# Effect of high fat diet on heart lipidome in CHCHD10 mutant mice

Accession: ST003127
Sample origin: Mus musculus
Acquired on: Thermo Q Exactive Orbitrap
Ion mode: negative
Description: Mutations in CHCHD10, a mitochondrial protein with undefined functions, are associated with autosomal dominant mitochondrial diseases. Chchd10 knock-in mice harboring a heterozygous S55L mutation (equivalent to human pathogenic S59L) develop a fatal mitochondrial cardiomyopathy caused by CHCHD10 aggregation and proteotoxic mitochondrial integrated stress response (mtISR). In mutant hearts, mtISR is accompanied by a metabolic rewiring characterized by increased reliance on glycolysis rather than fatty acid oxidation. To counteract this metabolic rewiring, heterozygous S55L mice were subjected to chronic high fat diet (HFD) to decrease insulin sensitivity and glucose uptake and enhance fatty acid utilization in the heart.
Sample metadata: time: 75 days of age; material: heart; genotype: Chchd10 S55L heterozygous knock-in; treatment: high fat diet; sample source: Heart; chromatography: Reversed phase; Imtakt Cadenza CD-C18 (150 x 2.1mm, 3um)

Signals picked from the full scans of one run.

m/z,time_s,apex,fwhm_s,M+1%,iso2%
840.507,940,7.3e4,12,-,-
880.510,940,6.8e4,11,-,-
939.994,940,5.8e4,11,-,-
749.493,940,5.3e4,14,-,-
1247.724,941,3.9e5,12,72,28
808.515,941,3.0e5,19,48,-
1264.718,941,1.9e5,15,46,18
838.561,941,1.7e5,16,53,-
860.582,941,7.1e4,12,-,-
340.203,941,5.3e4,20,-,-
961.457,941,5.2e4,12,-,-
892.466,943,1.5e5,13,40,-
634.881,943,9.6e4,26,-,-
1544.069,943,7.3e4,14,-,-
602.482,943,7.1e4,11,58,-
1535.108,943,6.5e4,8,-,-
861.585,943,6.4e4,8,-,-
1509.011,943,5.4e4,9,-,-
1332.704,943,5.1e4,14,-,-
932.499,943,4.9e4,12,-,-
820.467,944,1.2e5,13,56,49
748.492,944,6.9e4,6,-,-
910.438,944,6.3e4,13,54,-
855.465,944,5.2e4,12,-,-
775.523,945,6.3e5,7,62,22
847.486,945,3.9e5,13,47,-
898.485,945,3.1e5,12,55,18
838.519,945,2.6e5,13,51,-
780.480,945,1.1e5,13,46,-
1526.021,945,9.2e4,11,101,-
1315.712,945,8.2e4,11,68,31
950.585,945,7.6e4,12,-,-
248.922,945,7.5e4,25,-,-
911.498,945,7.4e4,13,41,-
650.950,945,6.5e4,26,-,-
231.932,946,3.0e5,73,-,-
843.510,946,2.9e5,13,48,18
821.529,946,2.7e5,14,58,-
860.492,946,1.7e5,12,39,-
825.505,946,1.5e5,14,23,-
